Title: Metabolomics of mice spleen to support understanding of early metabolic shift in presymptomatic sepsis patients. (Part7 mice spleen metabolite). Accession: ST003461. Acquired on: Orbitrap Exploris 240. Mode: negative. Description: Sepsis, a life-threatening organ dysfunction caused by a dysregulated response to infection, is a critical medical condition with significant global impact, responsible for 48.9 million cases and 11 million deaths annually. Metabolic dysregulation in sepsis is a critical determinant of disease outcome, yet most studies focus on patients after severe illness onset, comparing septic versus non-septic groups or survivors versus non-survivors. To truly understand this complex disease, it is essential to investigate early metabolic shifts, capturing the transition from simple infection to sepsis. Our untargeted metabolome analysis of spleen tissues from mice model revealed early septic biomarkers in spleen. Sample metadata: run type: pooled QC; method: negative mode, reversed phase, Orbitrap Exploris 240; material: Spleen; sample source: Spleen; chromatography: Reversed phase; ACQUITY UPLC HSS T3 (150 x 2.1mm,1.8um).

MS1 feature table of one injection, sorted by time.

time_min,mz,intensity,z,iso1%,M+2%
3.73,148.879,9.4e4,-,-,-
3.73,248.904,9.4e4,-,-,-
3.73,252.916,8.5e4,-,-,-
3.73,119.908,6.2e4,-,-,-
3.73,157.863,5.6e4,-,-,-
3.77,102.949,3.1e5,-,-,-
3.77,389.053,8.5e4,1,11,-
3.80,165.005,2.3e5,-,-,-
3.81,89.024,2.9e5,-,-,-
3.82,389.003,1.5e5,1,12,-
3.83,474.092,2.9e5,1,20,-
3.83,342.997,2.8e5,-,-,-
3.83,433.948,2.3e5,1,21,-
3.83,254.952,1.5e5,-,-,-
3.83,332.969,8.7e4,-,-,-
3.83,681.971,6.8e4,1,37,-
3.83,306.080,6.0e4,-,-,-
3.83,292.000,6.0e4,-,-,-
3.83,292.926,5.7e4,-,-,-
3.84,231.020,4.1e5,-,-,-
3.84,276.019,3.5e5,1,8,8
3.84,264.981,3.3e5,-,-,-
3.84,316.109,2.9e5,1,12,-
3.84,428.086,2.5e5,1,19,-
3.84,265.989,2.4e5,1,10,34
3.84,350.070,1.8e5,1,16,37
3.84,491.194,1.7e5,1,24,-
3.84,220.991,1.7e5,-,-,-
3.84,284.026,1.4e5,-,-,-
3.84,321.015,1.3e5,-,-,-
3.84,445.188,1.2e5,-,-,-
3.84,358.104,1.2e5,-,-,-
3.84,273.015,1.1e5,-,-,-
3.84,255.960,7.3e4,-,-,-
3.84,287.987,7.1e4,-,-,-
3.84,213.918,7.1e4,-,-,-
3.84,392.945,6.2e4,1,26,16
3.84,421.948,6.1e4,-,-,-
3.85,102.949,3.0e5,1,4,-
3.85,162.839,2.2e5,-,-,-
3.85,160.842,2.2e5,-,-,-
3.85,596.882,1.3e5,1,30,-
3.85,266.978,1.1e5,-,-,-
3.85,128.878,8.8e4,-,-,-
3.85,164.836,7.4e4,-,-,-
3.85,256.948,7.1e4,-,-,-
3.92,207.837,5.0e5,-,-,-
3.92,199.899,2.0e5,-,-,-
3.92,238.875,1.3e5,-,-,-
3.92,189.871,1.2e5,-,-,-
3.92,293.885,1.2e5,-,-,-
3.92,213.873,1.0e5,-,-,-
3.92,252.916,8.9e4,-,-,-
3.92,220.909,6.8e4,-,-,-
3.92,242.887,6.7e4,-,-,-
3.92,228.846,6.0e4,-,-,-
3.95,205.840,4.8e5,-,-,-
3.95,163.847,2.1e5,-,-,-
3.95,219.863,1.9e5,-,-,-
3.95,187.874,1.7e5,-,-,-
3.95,303.913,9.5e4,-,-,-
3.95,265.890,9.5e4,-,-,-
3.95,143.884,8.4e4,-,-,-
3.97,129.936,4.9e5,-,-,-
3.97,161.850,2.1e5,-,-,-
3.97,144.923,2.0e5,-,-,-
3.97,173.926,1.8e5,-,-,-
3.97,153.912,1.8e5,-,-,-
3.97,209.834,1.6e5,-,-,-
3.97,129.867,1.4e5,-,-,-
3.97,85.947,1.4e5,-,-,-
3.97,119.907,1.3e5,-,-,-
3.97,123.878,9.6e4,-,-,-
3.97,101.934,8.8e4,-,-,-
3.97,165.844,7.7e4,-,-,-
3.97,169.907,7.4e4,-,-,-
3.97,115.921,7.4e4,-,-,-
3.97,352.853,7.3e4,-,-,-
3.97,283.856,6.2e4,-,-,-
3.97,99.926,6.2e4,-,-,-
3.97,130.936,5.8e4,-,-,-
3.97,163.897,5.8e4,-,-,-
3.98,498.785,5.7e4,-,-,-
3.99,91.912,9.3e4,-,-,-
4.00,102.949,3.2e5,-,-,-
4.00,163.941,2.5e5,-,-,-
4.00,101.941,1.8e5,-,-,-
4.00,294.110,1.2e5,1,16,-
4.02,89.024,2.9e5,-,-,-
4.02,399.065,1.1e5,1,13,-
4.02,267.012,6.2e4,-,-,-
4.03,380.224,4.5e5,1,16,-
4.03,426.230,3.0e5,1,16,-
4.03,275.044,2.5e5,-,-,-
4.03,286.081,2.3e5,-,-,-
4.03,353.060,1.8e5,1,21,-
4.03,332.031,1.7e5,1,14,-
4.03,331.078,1.6e5,1,11,-
4.03,241.083,1.6e5,-,-,-
4.03,494.217,1.4e5,-,-,-
4.03,444.011,1.4e5,1,28,-
4.03,322.003,1.4e5,1,12,30
4.03,427.183,1.2e5,1,19,-
4.03,276.052,1.2e5,-,-,-
4.03,606.945,1.0e5,1,31,13
4.03,189.040,9.8e4,-,-,-
4.03,277.041,8.8e4,-,-,-
4.03,294.088,8.0e4,-,-,-
4.03,311.974,7.3e4,-,-,-
4.03,283.077,6.9e4,-,-,-
4.03,336.235,6.7e4,-,-,-
4.03,343.031,6.7e4,-,-,-
4.03,231.054,6.6e4,-,-,-
4.03,448.212,5.7e4,-,-,-
4.04,162.839,2.3e5,-,-,-
4.04,160.842,2.2e5,-,-,-
4.04,284.066,1.5e5,-,-,-
4.04,379.218,1.3e5,-,-,-
4.04,265.015,9.1e4,-,-,-
4.04,172.868,8.8e4,-,-,-
4.04,164.836,8.6e4,-,-,-
4.04,425.224,6.9e4,-,-,-
4.05,132.868,3.9e5,-,-,-
4.05,134.865,3.1e5,-,-,-
4.05,136.910,1.5e5,-,-,-
4.05,128.878,1.0e5,-,-,-
4.05,187.861,6.6e4,-,-,-
4.06,136.863,1.2e5,-,-,-
4.06,162.893,7.3e4,-,-,-
4.06,326.830,5.8e4,-,-,-
4.06,183.848,5.7e4,-,-,-
4.09,226.901,9.0e4,-,-,-
4.10,242.887,6.9e4,-,-,-
4.11,161.850,1.5e5,-,-,-
4.11,656.715,9.1e4,1,25,13
4.12,100.934,2.6e5,-,-,-
4.12,123.902,1.8e5,-,-,-
4.12,223.902,1.4e5,-,-,-
4.12,133.907,1.2e5,-,-,-
4.12,293.885,1.1e5,-,-,-
4.12,248.904,9.7e4,-,-,-
4.12,275.919,8.8e4,-,-,-
4.12,265.890,8.7e4,-,-,-
4.14,158.908,7.4e4,-,-,-
4.15,264.981,3.7e5,-,-,-
4.15,342.997,2.4e5,-,-,-
4.15,143.935,1.8e5,-,-,-
4.15,596.882,1.4e5,1,40,-
4.15,266.978,1.3e5,-,-,-
4.15,254.952,1.3e5,-,-,-
4.15,389.003,1.1e5,-,-,-
4.15,287.987,8.6e4,-,-,-
4.15,392.945,7.9e4,-,-,-
4.15,256.949,7.3e4,-,-,-
4.15,213.918,6.9e4,-,-,-
4.15,332.969,6.5e4,-,-,-
4.15,292.000,6.0e4,-,-,-
4.16,321.015,2.7e5,-,-,-
4.16,273.015,1.5e5,-,-,-
4.16,166.051,1.4e5,-,-,-
4.16,370.161,8.7e4,-,-,-
4.16,130.087,8.1e4,-,-,-
4.16,578.190,6.3e4,-,-,-
4.17,358.104,4.2e5,1,15,-
4.17,433.948,4.0e5,1,24,-
4.17,89.024,3.5e5,-,-,-
4.17,220.991,2.9e5,-,-,-
4.17,306.080,1.4e5,-,-,-
4.17,681.971,1.3e5,1,34,-
4.17,608.121,1.0e5,1,23,-
4.17,387.943,9.2e4,1,24,-
4.17,87.925,8.4e4,-,-,-
4.17,396.076,7.9e4,-,-,-
4.17,693.211,7.3e4,1,34,-
4.17,373.076,7.0e4,1,34,-
4.17,523.032,6.1e4,-,-,-
4.17,431.954,5.7e4,-,-,-
4.18,404.109,1.9e5,1,15,-
4.18,219.983,1.1e5,-,-,-
4.18,401.198,8.8e4,-,-,-
4.18,807.302,6.3e4,1,40,-
4.18,282.030,5.7e4,-,-,-
4.18,842.272,5.6e4,-,-,-
4.18,571.132,5.6e4,1,43,-
4.18,246.056,5.6e4,-,-,-
4.19,284.026,4.7e5,1,11,7
4.19,350.070,4.5e5,1,31,33
4.19,852.300,3.3e5,1,42,11
4.19,377.151,3.1e5,1,18,-
4.19,559.181,2.4e5,1,28,-
4.19,255.960,2.1e5,-,-,-
4.19,519.038,1.8e5,1,39,10
4.19,489.199,1.8e5,1,19,-
4.19,363.107,1.8e5,1,20,33
4.19,462.240,1.7e5,1,15,-
4.19,317.021,1.6e5,1,17,-
4.19,481.165,1.6e5,1,26,37
4.19,130.087,1.6e5,-,-,-
4.19,232.028,1.5e5,-,-,-
4.19,937.389,1.5e5,1,50,16
4.19,257.957,1.3e5,-,-,-
4.19,507.037,1.2e5,1,22,19
4.19,89.941,1.2e5,-,-,-
4.19,369.115,1.2e5,-,-,-
4.19,248.023,1.1e5,-,-,-
4.19,508.184,1.0e5,1,25,-
4.19,349.868,9.5e4,-,-,-
4.19,274.023,9.4e4,-,-,-
4.19,722.214,9.3e4,1,40,44
4.19,443.193,8.3e4,-,-,-
4.19,229.025,8.2e4,-,-,-
4.19,767.060,8.0e4,1,54,-
4.19,230.012,7.3e4,-,-,-
4.19,314.094,7.2e4,-,-,-
4.19,256.031,7.0e4,-,-,-
4.19,429.091,6.6e4,-,-,-
4.19,592.126,6.2e4,-,-,-
4.19,319.036,5.9e4,-,-,-
4.19,293.008,5.8e4,-,-,-
4.20,102.949,3.1e5,-,-,-
4.20,103.920,1.2e5,-,-,-
4.20,421.948,1.2e5,1,18,-
4.20,377.089,9.7e4,1,17,-
4.20,222.988,9.3e4,-,-,-
4.20,288.995,9.2e4,-,-,-
4.20,213.010,8.8e4,-,-,-
4.20,314.114,8.6e4,-,-,-
4.20,344.006,8.5e4,-,-,-
4.21,89.024,4.1e5,1,4,-
4.21,219.081,4.0e5,1,10,-
4.21,403.087,2.2e5,1,22,-
4.21,317.998,1.7e5,-,-,-
4.21,419.082,1.3e5,1,18,-
4.21,449.093,6.0e4,-,-,-
4.23,474.092,4.3e5,1,18,-
4.23,235.076,3.0e5,1,13,-
4.23,428.086,2.8e5,-,-,-
4.23,307.969,1.2e5,-,-,-
4.23,333.976,6.1e4,-,-,-
4.24,342.997,2.0e5,-,-,-
4.24,447.131,1.7e5,1,21,-
4.24,126.881,1.4e5,-,-,-
4.24,389.003,1.1e5,-,-,-
4.24,332.968,7.0e4,-,-,-
4.24,158.908,6.1e4,-,-,-
4.24,532.221,5.8e4,-,-,-
4.25,362.042,1.8e5,1,15,-
4.25,352.013,1.6e5,1,13,34
4.26,341.984,1.1e5,-,-,-
4.26,187.109,7.3e4,-,-,-
4.26,343.981,6.3e4,-,-,-
4.26,317.044,5.8e4,-,-,-
4.27,360.062,2.0e5,1,14,-
4.27,350.034,7.4e4,-,-,-
4.27,365.043,5.7e4,-,-,-
4.28,274.973,4.7e5,1,7,-
4.28,130.051,3.3e5,1,6,-
4.28,264.945,2.1e5,-,-,-
4.28,234.956,1.9e5,-,-,-
4.28,279.954,1.7e5,-,-,-
4.28,88.040,1.1e5,-,-,-
4.28,325.959,9.4e4,-,-,-
4.28,310.950,8.7e4,-,-,-
4.28,320.979,7.3e4,-,-,-
4.28,136.028,6.4e4,-,-,-
4.28,266.942,6.3e4,-,-,-
4.28,300.921,5.8e4,-,-,-
4.29,233.930,1.6e5,-,-,-
4.29,587.353,1.5e5,1,30,-
4.29,179.936,1.2e5,-,-,-
4.29,516.925,6.1e4,-,-,-
4.30,217.083,2.2e5,-,-,-
4.30,117.019,1.8e5,-,-,-
4.30,173.093,1.0e5,-,-,-
4.30,380.886,8.7e4,-,-,-
4.32,185.057,6.6e4,-,-,-
4.32,234.927,6.5e4,-,-,-
4.33,239.903,1.9e5,-,-,-
4.33,808.419,1.4e5,1,43,-
4.33,257.914,1.0e5,-,-,-
4.33,275.919,5.7e4,-,-,-
4.34,197.902,2.9e5,-,-,-
4.34,205.840,2.5e5,-,-,-
4.34,207.837,2.4e5,-,-,-
4.34,223.902,1.0e5,-,-,-
4.34,199.899,1.0e5,-,-,-
4.34,180.973,9.9e4,-,-,-
4.34,256.956,8.2e4,-,-,-
4.34,209.834,7.1e4,-,-,-
4.35,127.870,5.0e5,-,-,-
4.35,229.874,2.2e5,-,-,-
4.35,219.845,1.6e5,-,-,-
4.35,307.856,1.2e5,-,-,-
4.35,221.842,1.1e5,-,-,-
4.35,511.793,1.0e5,1,21,-
4.35,219.863,1.0e5,-,-,-
4.35,161.850,9.9e4,-,-,-
4.35,238.875,9.8e4,-,-,-
4.35,163.847,9.3e4,-,-,-
4.35,293.885,8.7e4,-,-,-
4.35,303.914,8.7e4,-,-,-
4.35,153.913,8.7e4,-,-,-
4.35,465.787,8.6e4,1,30,-
4.35,248.904,8.4e4,-,-,-
4.35,231.871,7.9e4,-,-,-
4.35,134.988,7.4e4,-,-,-
4.35,148.879,7.4e4,-,-,-
4.35,133.907,7.3e4,-,-,-
4.35,187.874,7.2e4,-,-,-
4.35,252.916,7.0e4,-,-,-
4.35,129.867,6.9e4,-,-,-
4.35,197.808,6.8e4,-,-,-
4.35,211.918,6.1e4,-,-,-
4.35,213.873,6.0e4,-,-,-
4.35,91.912,5.7e4,-,-,-
4.36,132.868,2.9e5,-,-,-
4.36,134.865,2.4e5,-,-,-
4.36,180.900,1.9e5,-,-,-
4.36,136.910,1.9e5,-,-,-
4.36,126.881,1.7e5,-,-,-
4.36,170.871,1.5e5,-,-,-
4.36,155.874,1.5e5,-,-,-
4.36,128.878,1.0e5,-,-,-
4.36,172.868,9.8e4,-,-,-
4.36,343.235,9.5e4,-,-,-
4.36,157.872,8.6e4,-,-,-
4.36,136.863,8.6e4,-,-,-
4.36,326.830,8.2e4,-,-,-
4.36,349.868,8.2e4,-,-,-
4.36,248.887,7.0e4,-,-,-
4.36,238.858,6.5e4,-,-,-
4.36,494.790,6.2e4,1,24,46
4.37,102.949,3.4e5,-,-,-
4.37,395.241,3.4e5,-,-,-
4.37,162.839,3.0e5,-,-,-
4.37,160.842,2.8e5,-,-,-
4.37,164.836,8.6e4,-,-,-
4.37,187.861,8.6e4,-,-,-
4.37,183.848,8.0e4,-,-,-
4.37,137.036,7.1e4,-,-,-
4.37,189.858,5.7e4,-,-,-
4.37,338.859,5.7e4,-,-,-
4.38,341.984,4.2e5,-,-,-
4.38,362.042,3.9e5,1,14,-
4.38,371.006,3.5e5,-,-,-
4.38,352.013,3.2e5,-,-,-
4.38,343.981,2.6e5,1,21,-
4.38,407.009,1.6e5,-,-,-
4.38,354.010,1.1e5,-,-,-
4.38,362.012,9.5e4,-,-,-
4.38,396.980,7.3e4,-,-,-
4.40,244.130,4.9e5,1,11,-
4.40,315.204,2.3e5,-,-,-
4.40,317.044,2.0e5,-,-,-
4.40,524.135,1.8e5,-,-,-
4.40,340.076,1.8e5,-,-,-
4.40,488.158,1.5e5,-,-,-
4.40,307.016,1.4e5,-,-,-
4.40,319.045,9.5e4,-,-,-
4.40,264.057,8.6e4,-,-,-
4.40,401.216,6.3e4,-,-,-
4.41,331.112,4.5e5,1,15,-
4.41,89.024,4.1e5,-,-,-
4.41,480.214,3.9e5,-,-,-
4.41,345.214,2.9e5,-,-,-
4.41,358.047,2.0e5,-,-,-
4.41,191.020,2.0e5,-,-,-
4.41,497.110,1.9e5,-,-,-
4.41,188.941,1.9e5,1,15,-
4.41,376.079,1.6e5,-,-,-
4.41,218.117,1.3e5,-,-,-
4.41,220.129,1.3e5,-,-,-
4.41,487.082,1.2e5,-,-,-
4.41,452.113,1.2e5,-,-,-
4.41,229.937,1.2e5,-,-,-
4.41,443.232,1.1e5,-,-,-
4.41,185.947,9.3e4,-,-,-
4.41,157.931,9.0e4,-,-,-
4.41,243.099,8.9e4,-,-,-
4.41,285.107,6.2e4,-,-,-
4.41,248.054,6.2e4,-,-,-
4.41,312.042,6.2e4,-,-,-
4.41,299.919,5.9e4,-,-,-
4.42,324.989,4.7e5,-,-,-
4.42,325.997,4.0e5,1,12,11
4.42,215.104,3.4e5,1,11,44
4.42,461.065,3.0e5,-,-,-
4.42,506.063,2.7e5,1,23,-
4.42,367.000,2.3e5,-,-,-
4.42,232.931,2.0e5,-,-,-
4.42,460.057,2.0e5,-,-,-
4.42,483.928,1.9e5,1,33,-
4.42,451.037,1.4e5,-,-,-
4.42,383.123,1.2e5,-,-,-
4.42,315.968,1.2e5,-,-,-
4.42,305.939,1.0e5,-,-,-
4.42,334.005,8.5e4,-,-,-
4.42,143.952,8.1e4,-,-,-
4.42,307.937,8.1e4,-,-,-
4.42,175.942,7.4e4,-,-,-
